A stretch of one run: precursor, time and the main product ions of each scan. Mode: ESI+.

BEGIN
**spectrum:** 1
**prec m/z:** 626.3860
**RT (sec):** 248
m/z  intensidade [%]
89.066  21
102.075  7
124.089  7
133.095  38
144.086  7
155.110  4
177.124  16
623.069  12
624.071  3
626.385  100
END

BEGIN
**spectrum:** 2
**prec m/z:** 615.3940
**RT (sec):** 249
m/z  intensidade [%]
89.067  77
124.088  12
133.095  100
134.098  9
144.087  24
166.101  15
177.123  51
221.152  18
365.169  44
613.334  24
END

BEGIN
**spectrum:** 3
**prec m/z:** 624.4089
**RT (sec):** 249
m/z  intensidade [%]
89.066  16
102.075  6
124.089  7
133.095  27
155.109  4
177.123  9
478.020  4
540.037  12
558.051  4
622.065  100
END

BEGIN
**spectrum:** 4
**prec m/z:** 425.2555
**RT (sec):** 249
m/z  intensidade [%]
73.034  25
87.050  9
89.066  100
102.075  26
124.089  23
133.095  97
144.087  10
177.124  38
349.203  14
393.233  16
END

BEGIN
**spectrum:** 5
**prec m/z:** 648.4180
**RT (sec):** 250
m/z  intensidade [%]
89.069  6
133.099  10
144.091  6
166.106  4
177.129  6
188.121  2
221.159  2
645.407  3
645.909  1
648.418  100
END

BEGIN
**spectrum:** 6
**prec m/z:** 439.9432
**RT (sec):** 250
m/z  intensidade [%]
89.069  70
124.092  15
133.099  100
144.091  31
177.128  60
277.122  13
437.273  14
437.937  44
438.273  30
439.944  78
END

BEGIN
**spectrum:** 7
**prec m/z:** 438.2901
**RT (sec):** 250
m/z  intensidade [%]
73.036  19
80.063  10
87.053  12
89.069  86
102.078  23
124.093  16
133.099  100
144.091  18
177.129  46
393.245  11
END

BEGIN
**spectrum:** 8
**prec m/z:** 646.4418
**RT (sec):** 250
m/z  intensidade [%]
87.053  8
89.069  58
102.078  18
124.093  19
133.099  100
144.091  13
146.108  9
155.114  13
177.129  47
221.158  9
END

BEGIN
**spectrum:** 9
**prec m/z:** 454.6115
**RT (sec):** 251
m/z  intensidade [%]
89.067  84
133.096  100
144.088  49
166.102  27
177.126  72
189.057  15
221.155  18
233.087  30
277.115  21
452.939  59
END

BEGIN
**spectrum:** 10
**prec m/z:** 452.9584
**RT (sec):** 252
m/z  intensidade [%]
89.067  70
133.097  100
144.089  40
166.102  16
174.085  11
177.126  58
189.058  9
221.154  15
233.088  22
277.117  16
END

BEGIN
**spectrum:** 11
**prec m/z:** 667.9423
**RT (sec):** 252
m/z  intensidade [%]
89.067  49
102.075  10
124.090  10
133.096  100
144.088  31
155.111  9
166.103  21
177.126  53
188.117  13
221.155  17
END

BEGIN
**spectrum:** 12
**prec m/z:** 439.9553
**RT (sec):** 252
m/z  intensidade [%]
73.034  20
80.061  17
87.052  13
89.067  100
102.076  33
124.089  30
133.096  95
144.088  10
177.125  34
393.238  12
END

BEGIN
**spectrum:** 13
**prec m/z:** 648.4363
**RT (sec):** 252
m/z  intensidade [%]
73.035  12
80.061  12
87.052  8
89.067  65
102.076  38
124.090  30
133.096  100
134.100  11
155.110  15
177.125  30
END

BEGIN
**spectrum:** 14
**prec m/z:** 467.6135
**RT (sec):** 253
m/z  intensidade [%]
89.063  94
133.090  100
144.082  50
166.095  22
177.118  70
188.109  11
189.049  11
221.144  20
233.077  21
277.103  15
END

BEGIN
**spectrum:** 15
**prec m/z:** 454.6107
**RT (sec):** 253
m/z  intensidade [%]
73.031  23
80.057  12
87.047  13
89.063  90
102.071  27
124.085  26
133.090  100
177.117  37
349.193  12
393.220  12
END

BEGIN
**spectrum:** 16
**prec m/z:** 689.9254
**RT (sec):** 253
m/z  intensidade [%]
89.063  52
102.071  7
124.085  10
133.090  100
144.082  35
166.095  29
177.117  60
188.108  17
210.121  9
221.145  18
END

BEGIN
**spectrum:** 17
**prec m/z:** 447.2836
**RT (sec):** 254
m/z  intensidade [%]
73.031  6
80.057  5
89.063  26
102.071  9
124.084  7
128.075  18
133.090  22
177.117  6
430.342  100
431.345  29
END

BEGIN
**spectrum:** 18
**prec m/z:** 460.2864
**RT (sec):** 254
m/z  intensidade [%]
73.031  22
80.058  13
87.047  11
89.063  94
102.071  28
124.085  22
133.090  100
144.081  11
177.118  45
221.144  10
END

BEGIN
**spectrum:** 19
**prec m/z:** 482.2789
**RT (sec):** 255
m/z  intensidade [%]
89.061  85
133.087  100
144.078  43
166.092  26
177.114  64
188.104  13
196.087  10
221.139  17
233.072  18
277.097  10
END

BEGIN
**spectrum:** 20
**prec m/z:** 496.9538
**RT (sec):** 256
m/z  intensidade [%]
89.061  77
133.087  100
144.079  51
166.091  29
177.114  69
188.105  15
221.139  21
233.071  13
277.096  9
481.263  12
END

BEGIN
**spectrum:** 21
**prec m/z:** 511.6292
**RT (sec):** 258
m/z  intensidade [%]
89.061  66
102.069  9
133.087  100
144.078  54
166.092  37
177.114  64
188.105  15
210.117  8
221.140  18
END

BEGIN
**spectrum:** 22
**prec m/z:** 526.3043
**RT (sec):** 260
m/z  intensidade [%]
89.061  65
102.069  10
133.087  100
144.078  60
166.091  37
177.114  72
188.105  18
210.118  10
221.139  22
481.263  8
END

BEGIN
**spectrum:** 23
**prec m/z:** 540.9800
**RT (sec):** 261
m/z  intensidade [%]
89.061  60
124.082  9
133.087  100
144.078  53
166.091  38
177.114  67
188.104  19
210.117  11
221.140  18
525.289  10
END

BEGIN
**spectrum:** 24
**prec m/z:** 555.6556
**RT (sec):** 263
m/z  intensidade [%]
89.061  60
124.082  9
133.087  100
144.078  59
166.092  40
177.114  65
188.105  22
210.118  13
221.140  21
232.131  8
END

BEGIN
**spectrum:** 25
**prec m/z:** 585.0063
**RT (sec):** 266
m/z  intensidade [%]
89.061  58
102.069  14
124.082  15
133.087  100
144.078  48
166.091  32
177.114  59
188.104  17
210.118  11
221.139  19
END

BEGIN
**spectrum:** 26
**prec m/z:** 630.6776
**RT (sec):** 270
m/z  intensidade [%]
89.058  68
102.066  24
124.078  23
133.083  100
144.074  30
146.091  12
166.086  22
177.108  48
188.098  11
221.133  16
END

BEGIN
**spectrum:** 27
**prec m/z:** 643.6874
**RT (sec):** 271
m/z  intensidade [%]
89.058  46
124.078  10
133.083  100
144.074  63
166.086  44
177.108  64
188.098  27
210.111  16
221.132  20
232.122  11
END

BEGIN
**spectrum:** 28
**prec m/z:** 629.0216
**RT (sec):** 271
m/z  intensidade [%]
89.058  69
102.065  21
124.078  29
133.083  100
144.074  24
146.090  15
166.086  22
177.108  69
188.097  11
221.133  20
END

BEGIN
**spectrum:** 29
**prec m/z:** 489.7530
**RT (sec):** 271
m/z  intensidade [%]
89.058  78
102.066  23
124.079  23
133.083  100
144.074  44
166.086  18
177.108  59
481.247  19
488.248  19
489.756  33
END

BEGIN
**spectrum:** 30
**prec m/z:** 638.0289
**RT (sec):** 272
m/z  intensidade [%]
73.027  14
80.053  17
87.042  14
89.058  70
102.065  34
124.078  21
133.083  100
144.074  15
146.090  16
177.107  47
END

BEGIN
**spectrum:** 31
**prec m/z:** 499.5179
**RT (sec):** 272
m/z  intensidade [%]
73.027  12
89.058  86
102.065  20
124.078  23
133.083  100
144.073  25
166.085  22
177.108  53
221.132  12
481.245  12
END

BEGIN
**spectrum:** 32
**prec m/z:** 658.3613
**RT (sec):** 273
m/z  intensidade [%]
87.043  14
89.058  53
102.065  18
124.077  17
133.083  100
144.073  37
146.090  18
166.086  22
177.107  54
221.132  12
END

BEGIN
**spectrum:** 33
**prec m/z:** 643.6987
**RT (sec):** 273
m/z  intensidade [%]
89.057  96
102.064  27
124.078  51
133.082  100
144.073  50
155.095  17
166.086  23
177.107  78
221.129  17
569.297  15
END

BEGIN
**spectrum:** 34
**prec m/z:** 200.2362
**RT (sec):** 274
m/z  intensidade [%]
116.143  19
117.147  1
122.949  1
200.236  100
END

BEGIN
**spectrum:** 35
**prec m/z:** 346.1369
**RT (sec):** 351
m/z  intensidade [%]
136.923  100
138.924  7
154.934  43
156.930  4
164.927  4
172.945  17
190.951  4
305.114  5
323.115  4
341.138  5
END

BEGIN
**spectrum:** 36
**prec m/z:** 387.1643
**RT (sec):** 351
m/z  intensidade [%]
136.923  100
154.934  50
172.943  7
190.957  5
225.154  4
243.166  4
305.110  20
323.119  10
341.129  11
342.136  3
END

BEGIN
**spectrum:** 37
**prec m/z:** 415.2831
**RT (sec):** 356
m/z  intensidade [%]
133.104  3
147.120  4
149.132  4
161.130  3
204.909  3
355.261  4
357.280  11
358.280  3
413.267  45
415.282  100
END

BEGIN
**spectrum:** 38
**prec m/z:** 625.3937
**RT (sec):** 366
m/z  intensidade [%]
393.974  3
455.988  3
475.996  4
477.990  5
540.006  13
541.011  2
558.018  4
622.029  100
623.031  27
625.391  12
END

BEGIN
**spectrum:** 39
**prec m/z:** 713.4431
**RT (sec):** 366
m/z  intensidade [%]
713.297  2
713.355  2
713.446  100
END

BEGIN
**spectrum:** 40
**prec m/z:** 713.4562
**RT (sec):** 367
m/z  intensidade [%]
713.307  1
713.456  100
END

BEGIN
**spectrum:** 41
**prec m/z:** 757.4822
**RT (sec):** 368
m/z  intensidade [%]
757.305  1
757.482  100
END

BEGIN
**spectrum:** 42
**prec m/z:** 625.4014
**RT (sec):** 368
m/z  intensidade [%]
393.978  4
455.995  3
476.002  3
477.998  6
540.013  12
541.019  2
558.028  5
622.039  100
623.043  23
625.402  12
END

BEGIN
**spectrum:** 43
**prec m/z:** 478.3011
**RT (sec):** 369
m/z  intensidade [%]
89.064  6
133.092  7
147.086  6
191.114  2
393.222  3
421.238  3
437.253  4
475.292  5
475.793  4
478.301  100
END

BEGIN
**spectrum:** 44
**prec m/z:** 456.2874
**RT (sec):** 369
m/z  intensidade [%]
89.064  8
133.093  6
147.089  6
191.113  5
377.208  6
393.226  5
437.251  4
453.282  7
453.773  5
456.286  100
END

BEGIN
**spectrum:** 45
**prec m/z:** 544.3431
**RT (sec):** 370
m/z  intensidade [%]
89.064  4
133.092  5
177.120  3
393.225  2
437.253  2
481.279  2
525.307  3
541.332  2
541.833  2
544.341  100
END

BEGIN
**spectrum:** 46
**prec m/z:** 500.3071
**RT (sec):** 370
m/z  intensidade [%]
89.063  7
133.090  6
147.085  3
177.117  3
393.218  3
437.248  4
481.271  4
497.298  2
497.798  2
500.307  100
END

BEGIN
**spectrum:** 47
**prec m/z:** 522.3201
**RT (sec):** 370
m/z  intensidade [%]
89.063  4
133.090  6
177.118  3
184.078  2
437.246  2
481.269  2
495.265  2
519.310  3
519.814  2
522.320  100
END

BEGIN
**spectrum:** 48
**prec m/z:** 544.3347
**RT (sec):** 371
m/z  intensidade [%]
89.062  4
133.090  4
144.082  2
147.085  1
177.116  2
481.276  2
525.297  2
541.326  3
541.827  2
544.333  100
END

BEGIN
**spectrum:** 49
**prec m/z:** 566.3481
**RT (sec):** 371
m/z  intensidade [%]
89.063  3
133.091  5
144.082  1
177.116  3
437.244  2
481.267  2
525.302  2
563.338  2
563.841  2
566.347  100
END

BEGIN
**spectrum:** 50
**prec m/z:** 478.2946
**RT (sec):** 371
m/z  intensidade [%]
89.062  4
133.089  10
147.085  6
165.095  5
377.200  5
421.239  4
437.244  8
451.240  3
475.785  5
478.292  100
END

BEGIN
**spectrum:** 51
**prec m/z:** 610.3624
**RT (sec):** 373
m/z  intensidade [%]
90.060  3
133.085  2
144.079  2
254.217  3
273.226  2
316.187  100
317.191  16
337.243  3
607.380  3
610.363  28
END

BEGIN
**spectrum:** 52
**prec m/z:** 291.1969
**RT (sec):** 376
m/z  intensidade [%]
81.998  10
223.138  27
241.149  31
243.166  10
259.161  20
266.180  100
267.184  22
282.174  11
284.191  95
285.196  19
END

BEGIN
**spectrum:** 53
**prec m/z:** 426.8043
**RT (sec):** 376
m/z  intensidade [%]
90.056  50
223.137  19
241.150  17
266.180  100
284.191  95
285.194  18
302.201  54
310.171  96
311.175  21
328.181  82
END

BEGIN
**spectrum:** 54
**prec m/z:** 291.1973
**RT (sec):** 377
m/z  intensidade [%]
112.037  13
223.138  31
225.155  16
241.149  23
259.157  22
266.180  100
267.182  23
282.173  13
284.191  76
285.192  16
END

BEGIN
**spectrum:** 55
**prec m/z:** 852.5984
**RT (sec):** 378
m/z  intensidade [%]
272.224  7
310.171  15
316.187  100
328.181  20
399.219  9
493.407  4
537.398  5
581.385  91
582.387  31
583.391  6
END

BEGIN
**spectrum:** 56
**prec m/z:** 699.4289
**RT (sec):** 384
m/z  intensidade [%]
698.432  1
699.429  100
END

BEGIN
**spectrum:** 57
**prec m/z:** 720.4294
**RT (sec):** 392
m/z  intensidade [%]
133.085  9
177.114  4
188.105  3
233.192  5
277.215  6
407.206  3
451.236  5
676.898  3
717.458  4
720.428  100
END

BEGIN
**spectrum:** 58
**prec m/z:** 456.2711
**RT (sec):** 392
m/z  intensidade [%]
89.061  2
121.066  6
133.087  4
165.092  2
233.191  3
277.219  2
407.208  2
453.262  9
453.763  6
456.269  100
END

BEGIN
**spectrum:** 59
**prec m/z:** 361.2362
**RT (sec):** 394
m/z  intensidade [%]
152.060  1
157.063  1
174.075  1
189.044  2
207.054  1
233.071  4
249.113  4
277.096  3
343.198  2
361.236  100
END

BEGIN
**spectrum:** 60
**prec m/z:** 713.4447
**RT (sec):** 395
m/z  intensidade [%]
713.445  100
END

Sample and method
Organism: Homo sapiens
Mass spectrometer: maXis
Preparation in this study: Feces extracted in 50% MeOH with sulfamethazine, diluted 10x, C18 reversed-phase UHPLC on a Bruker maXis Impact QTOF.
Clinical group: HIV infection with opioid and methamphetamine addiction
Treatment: no buffer
Method: C18 RP-UHPLC, Bruker maXis Impact
Material: feces
Extract: 50% methanol
Data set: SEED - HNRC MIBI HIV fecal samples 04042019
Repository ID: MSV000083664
